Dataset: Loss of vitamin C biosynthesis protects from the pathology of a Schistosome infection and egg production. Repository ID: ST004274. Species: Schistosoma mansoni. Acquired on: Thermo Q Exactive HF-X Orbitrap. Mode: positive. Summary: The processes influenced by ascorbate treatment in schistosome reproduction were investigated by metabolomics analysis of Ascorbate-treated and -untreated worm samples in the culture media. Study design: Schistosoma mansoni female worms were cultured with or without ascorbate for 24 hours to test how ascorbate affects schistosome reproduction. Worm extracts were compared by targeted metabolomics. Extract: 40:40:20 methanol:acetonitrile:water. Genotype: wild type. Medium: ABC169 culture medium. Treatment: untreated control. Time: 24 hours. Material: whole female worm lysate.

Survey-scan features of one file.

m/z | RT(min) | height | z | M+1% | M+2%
156.065 | 9.60 | 7.6e4 | - | - | -
354.284 | 9.60 | 6.9e4 | - | - | -
309.164 | 9.60 | 6.5e4 | - | - | -
156.070 | 9.60 | 5.3e4 | - | - | -
156.112 | 9.61 | 1.6e5 | - | - | -
951.154 | 9.61 | 1.4e5 | - | - | -
292.635 | 9.61 | 1.1e5 | - | - | -
605.015 | 9.61 | 7.7e4 | - | - | -
239.148 | 9.61 | 7.6e4 | - | - | -
209.153 | 9.61 | 4.8e4 | - | - | -
152.056 | 9.63 | 8.1e5 | - | - | -
156.079 | 9.63 | 3.9e5 | - | - | -
426.989 | 9.63 | 3.5e5 | - | - | -
97.028 | 9.63 | 2.7e5 | - | - | -
589.042 | 9.63 | 2.0e5 | - | - | -
127.086 | 9.63 | 1.2e5 | - | - | -
554.076 | 9.63 | 1.0e5 | - | - | -
424.002 | 9.63 | 7.3e4 | - | - | -
127.050 | 9.63 | 7.0e4 | - | - | -
156.083 | 9.63 | 5.7e4 | - | - | -
337.171 | 9.63 | 5.1e4 | - | - | -
210.133 | 9.63 | 5.0e4 | - | - | -
168.123 | 9.63 | 4.0e4 | - | - | -
283.018 | 9.65 | 7.5e5 | - | - | -
98.984 | 9.65 | 5.9e5 | - | - | -
278.063 | 9.65 | 4.9e5 | - | - | -
584.086 | 9.65 | 4.0e5 | 1 | 25 | -
386.046 | 9.65 | 3.7e5 | - | - | -
422.034 | 9.65 | 3.2e5 | - | - | -
261.036 | 9.65 | 2.7e5 | - | - | -
243.026 | 9.65 | 1.9e5 | - | - | -
304.999 | 9.65 | 1.9e5 | - | - | -
89.071 | 9.65 | 1.7e5 | - | - | -
402.020 | 9.65 | 1.5e5 | - | - | -
408.027 | 9.65 | 1.1e5 | - | - | -
590.425 | 9.65 | 1.0e5 | - | - | -
82.065 | 9.65 | 7.5e4 | - | - | -
895.155 | 9.65 | 6.9e4 | - | - | -
227.060 | 9.65 | 5.8e4 | - | - | -
252.049 | 9.65 | 5.7e4 | - | - | -
375.158 | 9.65 | 4.8e4 | - | - | -
405.008 | 9.67 | 1.7e6 | 1 | 11 | -
127.039 | 9.67 | 1.2e6 | - | - | -
234.076 | 9.67 | 1.0e6 | - | - | -
225.015 | 9.67 | 7.8e5 | - | - | -
298.992 | 9.67 | 2.4e5 | - | - | -
201.983 | 9.67 | 2.4e5 | - | - | -
560.107 | 9.67 | 1.3e5 | - | - | -
611.024 | 9.67 | 1.2e5 | - | - | -
82.052 | 9.67 | 1.0e5 | - | - | -
626.997 | 9.67 | 8.7e4 | - | - | -
496.302 | 9.67 | 8.4e4 | - | - | -
442.964 | 9.67 | 8.2e4 | - | - | -
200.127 | 9.67 | 7.0e4 | - | - | -
576.081 | 9.67 | 6.2e4 | - | - | -
250.050 | 9.69 | 7.9e5 | - | - | -
538.125 | 9.69 | 6.5e5 | 1 | 19 | -
207.005 | 9.69 | 3.9e5 | - | - | -
140.010 | 9.69 | 1.5e5 | - | - | -
87.055 | 9.69 | 8.1e4 | - | - | -
122.084 | 9.69 | 8.0e4 | - | - | -
166.050 | 9.69 | 7.7e4 | - | - | -
157.097 | 9.69 | 7.3e4 | - | - | -
139.050 | 9.69 | 5.9e4 | - | - | -
139.086 | 9.69 | 5.2e4 | - | - | -
320.974 | 9.71 | 1.7e5 | - | - | -
673.274 | 9.71 | 8.2e4 | - | - | -
382.043 | 9.71 | 5.4e4 | - | - | -
585.267 | 9.71 | 5.0e4 | - | - | -
94.065 | 9.71 | 4.8e4 | - | - | -
156.080 | 9.73 | 2.5e5 | - | - | -
156.082 | 9.73 | 1.1e5 | - | - | -
107.060 | 9.73 | 1.1e5 | - | - | -
113.090 | 9.73 | 7.1e4 | - | - | -
156.089 | 9.75 | 6.7e4 | - | - | -
211.107 | 9.75 | 5.1e4 | - | - | -
162.112 | 9.77 | 3.0e5 | - | - | -
156.073 | 9.77 | 2.0e5 | - | - | -
78.956 | 9.77 | 1.4e5 | - | - | -
216.122 | 9.77 | 1.1e5 | - | - | -
138.054 | 9.77 | 9.2e4 | - | - | -
421.172 | 9.77 | 5.9e4 | - | - | -
198.123 | 9.77 | 4.4e4 | - | - | -
132.101 | 9.79 | 1.2e6 | - | - | -
86.096 | 9.79 | 8.0e5 | - | - | -
156.041 | 9.79 | 4.4e5 | - | - | -
202.179 | 9.79 | 3.8e5 | - | - | -
348.069 | 9.79 | 3.5e5 | - | - | -
150.058 | 9.79 | 2.5e5 | - | - | -
109.076 | 9.79 | 2.3e5 | - | - | -
272.016 | 9.79 | 2.3e5 | - | - | -
178.122 | 9.79 | 1.9e5 | - | - | -
113.107 | 9.79 | 1.6e5 | - | - | -
182.081 | 9.79 | 1.3e5 | - | - | -
136.075 | 9.79 | 1.3e5 | - | - | -
144.927 | 9.79 | 1.2e5 | - | - | -
158.081 | 9.79 | 1.2e5 | - | - | -
87.044 | 9.79 | 1.2e5 | - | - | -
117.102 | 9.79 | 1.1e5 | - | - | -
388.126 | 9.79 | 9.4e4 | - | - | -
77.822 | 9.79 | 8.7e4 | - | - | -
170.095 | 9.79 | 8.3e4 | - | - | -
133.060 | 9.79 | 7.4e4 | - | - | -
344.227 | 9.79 | 6.5e4 | - | - | -
212.088 | 9.81 | 2.4e5 | - | - | -
994.729 | 9.81 | 1.1e5 | - | - | -
225.042 | 9.81 | 8.6e4 | - | - | -
963.459 | 9.81 | 7.9e4 | - | - | -
194.102 | 9.81 | 6.5e4 | - | - | -
81.070 | 9.81 | 5.3e4 | - | - | -
248.009 | 9.83 | 6.6e5 | - | - | -
551.965 | 9.83 | 2.7e5 | - | - | -
277.102 | 9.83 | 2.6e5 | - | - | -
567.940 | 9.83 | 1.9e5 | - | - | -
157.073 | 9.83 | 1.8e5 | - | - | -
269.991 | 9.83 | 6.0e4 | - | - | -
159.112 | 9.84 | 1.4e5 | - | - | -
114.073 | 9.84 | 1.3e5 | - | - | -
248.058 | 9.86 | 1.1e5 | - | - | -
567.968 | 9.86 | 9.1e4 | - | - | -
950.816 | 9.88 | 1.5e5 | - | - | -
875.876 | 9.88 | 1.1e5 | - | - | -
370.294 | 9.88 | 1.1e5 | - | - | -
568.929 | 9.88 | 1.0e5 | - | - | -
109.101 | 9.88 | 5.9e4 | - | - | -
194.084 | 9.90 | 2.5e5 | - | - | -
154.004 | 9.90 | 1.6e5 | - | - | -
698.252 | 9.90 | 1.4e5 | - | - | -
320.108 | 9.90 | 1.3e5 | - | - | -
212.138 | 9.92 | 8.0e5 | 1 | 14 | -
152.047 | 9.92 | 2.3e5 | - | - | -
212.038 | 9.92 | 2.1e5 | - | - | -
508.031 | 9.92 | 1.7e5 | - | - | -
224.127 | 9.92 | 1.5e5 | - | - | -
172.115 | 9.92 | 1.5e5 | - | - | -
591.979 | 9.92 | 1.3e5 | - | - | -
628.001 | 9.92 | 1.2e5 | - | - | -
252.143 | 9.92 | 1.2e5 | - | - | -
111.091 | 9.92 | 1.1e5 | - | - | -
212.106 | 9.92 | 1.1e5 | - | - | -
164.091 | 9.92 | 7.8e4 | - | - | -
206.077 | 9.94 | 3.3e5 | - | - | -
410.025 | 9.94 | 2.7e5 | - | - | -
270.147 | 9.94 | 1.8e5 | - | - | -
589.908 | 9.94 | 1.5e5 | - | - | -
573.934 | 9.94 | 1.4e5 | - | - | -
194.153 | 9.94 | 1.2e5 | - | - | -
699.253 | 9.94 | 1.2e5 | - | - | -
213.093 | 9.94 | 1.2e5 | - | - | -
875.513 | 9.94 | 9.2e4 | - | - | -
195.031 | 9.94 | 6.7e4 | - | - | -
388.253 | 9.94 | 6.3e4 | - | - | -
551.953 | 9.96 | 1.1e6 | 1 | 22 | 16
293.097 | 9.96 | 7.2e5 | 1 | 13 | -
263.087 | 9.96 | 6.1e5 | - | - | -
175.144 | 9.96 | 4.9e5 | 1 | 16 | -
124.087 | 9.96 | 4.7e5 | - | - | -
627.198 | 9.96 | 4.5e5 | 1 | 27 | -
140.001 | 9.96 | 4.3e5 | - | - | -
222.054 | 9.96 | 4.0e5 | - | - | -
183.061 | 9.96 | 3.6e5 | - | - | -
166.051 | 9.96 | 3.3e5 | - | - | -
186.123 | 9.96 | 2.9e5 | - | - | -
546.997 | 9.96 | 2.7e5 | - | - | -
184.073 | 9.96 | 2.6e5 | - | - | -
627.947 | 9.96 | 2.2e5 | - | - | -
199.038 | 9.96 | 2.0e5 | - | - | -
508.214 | 9.96 | 1.8e5 | - | - | -
525.028 | 9.96 | 1.6e5 | - | - | -
414.320 | 9.96 | 1.6e5 | - | - | -
546.398 | 9.96 | 1.5e5 | - | - | -
383.216 | 9.96 | 1.5e5 | - | - | -
611.975 | 9.96 | 1.3e5 | - | - | -
124.024 | 9.96 | 1.2e5 | - | - | -
601.949 | 9.96 | 1.2e5 | - | - | -
196.003 | 9.96 | 1.1e5 | - | - | -
423.181 | 9.96 | 1.1e5 | - | - | -
127.000 | 9.96 | 1.0e5 | - | - | -
159.076 | 9.96 | 9.0e4 | - | - | -
354.284 | 9.96 | 7.9e4 | - | - | -
950.596 | 9.96 | 7.4e4 | 3 | 246 | -
123.040 | 9.96 | 6.9e4 | - | - | -
77.868 | 9.96 | 6.0e4 | - | - | -
1014.996 | 9.98 | 7.6e5 | 1 | 33 | -
545.958 | 9.98 | 7.4e5 | - | - | -
1036.968 | 9.98 | 5.0e5 | 1 | 53 | 22
589.007 | 9.98 | 4.8e5 | 1 | 26 | 19
377.129 | 9.98 | 4.5e5 | - | - | -
204.994 | 9.98 | 1.9e5 | - | - | -
126.999 | 9.98 | 1.8e5 | - | - | -
131.081 | 9.98 | 1.8e5 | - | - | -
458.346 | 9.98 | 1.7e5 | - | - | -
199.180 | 9.98 | 1.7e5 | - | - | -
313.175 | 9.98 | 1.5e5 | - | - | -
306.092 | 9.98 | 1.4e5 | - | - | -
168.068 | 9.98 | 1.3e5 | - | - | -
365.206 | 9.98 | 1.3e5 | - | - | -
102.034 | 9.98 | 1.2e5 | - | - | -
193.133 | 9.98 | 1.1e5 | - | - | -
310.086 | 9.98 | 9.9e4 | - | - | -
